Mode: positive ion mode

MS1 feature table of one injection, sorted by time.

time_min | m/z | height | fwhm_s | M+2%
15.09 | 102.130 | 1.4e1 | 7 | -
15.09 | 467.275 | 1.0e1 | 4 | -
15.09 | 195.991 | 9.1e0 | 7 | -
15.09 | 111.330 | 8.1e0 | 5 | -
15.09 | 157.081 | 6.6e0 | 3 | -
15.10 | 636.647 | 1.6e1 | 4 | -
15.10 | 455.796 | 7.4e0 | 3 | -
15.11 | 154.973 | 1.7e1 | 3 | -
15.11 | 113.519 | 1.4e1 | 4 | -
15.12 | 163.988 | 1.1e1 | 4 | -
15.13 | 551.547 | 1.1e1 | 4 | -
15.13 | 490.433 | 8.1e0 | 4 | -
15.14 | 648.637 | 1.3e1 | 2 | -
15.14 | 677.677 | 7.1e0 | 3 | -
15.15 | 114.017 | 3.2e1 | 8 | -
15.15 | 112.971 | 1.6e1 | 7 | -
15.15 | 465.256 | 1.6e1 | 5 | -
15.15 | 102.507 | 1.4e1 | 8 | -
15.15 | 572.527 | 1.1e1 | 6 | -
15.15 | 288.894 | 7.3e0 | 6 | -
15.15 | 608.605 | 2.1e1 | 9 | -
15.15 | 100.957 | 2.0e1 | 9 | -
15.15 | 546.516 | 1.5e1 | 3 | -
15.16 | 622.619 | 2.4e1 | 7 | -
15.16 | 508.486 | 1.8e1 | 4 | -
15.16 | 576.566 | 1.4e1 | 5 | -
15.16 | 553.554 | 9.1e0 | 4 | -
15.17 | 258.900 | 1.9e1 | 3 | -
15.17 | 676.659 | 1.0e1 | 3 | -
15.18 | 158.964 | 2.8e1 | 4 | -
15.18 | 282.915 | 2.1e1 | 4 | -
15.18 | 454.795 | 1.1e1 | 4 | -
15.19 | 480.452 | 1.3e1 | 3 | -
15.19 | 525.532 | 1.3e1 | 8 | -
15.19 | 505.452 | 5.1e0 | 4 | -
15.20 | 648.653 | 1.4e1 | 4 | -
15.20 | 551.556 | 1.4e1 | 5 | -
15.20 | 565.533 | 9.8e0 | 3 | -
15.20 | 286.909 | 2.8e1 | 22 | -
15.20 | 137.968 | 2.3e1 | 7 | -
15.20 | 103.956 | 1.6e1 | 12 | -
15.20 | 111.703 | 1.5e1 | 5 | -
15.20 | 494.478 | 1.5e1 | 5 | -
15.20 | 645.614 | 7.1e0 | 4 | -
15.21 | 140.961 | 2.8e1 | 4 | -
15.21 | 550.528 | 2.7e1 | 3 | -
15.21 | 620.610 | 1.9e1 | 4 | -
15.21 | 182.200 | 9.1e0 | 4 | -
15.22 | 146.981 | 3.4e1 | 6 | -
15.22 | 522.493 | 2.7e1 | 4 | -
15.22 | 590.561 | 2.3e1 | 7 | -
15.22 | 548.521 | 2.3e1 | 11 | -
15.22 | 580.590 | 2.2e1 | 6 | -
15.22 | 554.558 | 1.6e1 | 4 | -
15.22 | 124.968 | 1.2e1 | 2 | -
15.22 | 242.885 | 1.2e1 | 4 | -
15.22 | 105.959 | 9.1e0 | 5 | -
15.23 | 167.986 | 1.9e1 | 11 | -
15.23 | 471.324 | 1.4e1 | 4 | -
15.23 | 402.828 | 1.0e1 | 2 | -
15.23 | 112.614 | 9.6e0 | 3 | -
15.23 | 523.515 | 9.1e0 | 4 | -
15.24 | 114.015 | 2.2e1 | 8 | -
15.24 | 178.990 | 1.7e1 | 3 | -
15.24 | 101.968 | 1.4e1 | 6 | -
15.24 | 535.500 | 1.4e1 | 5 | -
15.24 | 484.479 | 1.3e1 | 10 | -
15.24 | 147.950 | 1.2e1 | 7 | -
15.24 | 112.252 | 8.1e0 | 6 | -
15.25 | 632.618 | 1.9e1 | 6 | -
15.25 | 558.506 | 1.3e1 | 6 | -
15.25 | 642.590 | 1.0e1 | 3 | -
15.25 | 647.602 | 9.0e0 | 6 | -
15.26 | 538.535 | 2.5e1 | 7 | -
15.26 | 582.593 | 1.7e1 | 2 | -
15.26 | 128.959 | 1.2e1 | 4 | -
15.26 | 112.408 | 1.1e1 | 4 | -
15.26 | 616.574 | 1.0e1 | 4 | -
15.26 | 534.498 | 2.7e1 | 11 | -
15.26 | 154.970 | 1.8e1 | 4 | -
15.26 | 526.550 | 1.7e1 | 4 | -
15.27 | 574.528 | 2.4e1 | 5 | -
15.29 | 109.520 | 1.4e1 | 5 | -
15.29 | 632.599 | 1.3e1 | 6 | -
15.30 | 552.555 | 3.3e1 | 14 | -
15.30 | 519.148 | 3.1e1 | 4 | -
15.30 | 117.962 | 2.8e1 | 10 | -
15.30 | 562.128 | 2.6e1 | 5 | -
15.30 | 556.171 | 2.4e1 | 4 | -
15.30 | 100.961 | 2.2e1 | 4 | -
15.30 | 163.997 | 1.6e1 | 9 | -
15.30 | 602.560 | 1.5e1 | 4 | -
15.30 | 167.988 | 1.5e1 | 6 | -
15.30 | 124.964 | 1.3e1 | 4 | -
15.30 | 570.590 | 1.0e1 | 5 | -
15.31 | 138.982 | 4.0e1 | 14 | -
15.31 | 593.273 | 3.9e1 | 5 | -
15.31 | 570.191 | 2.7e1 | 4 | -
15.31 | 158.962 | 2.3e1 | 4 | -
15.31 | 521.495 | 9.1e0 | 5 | -
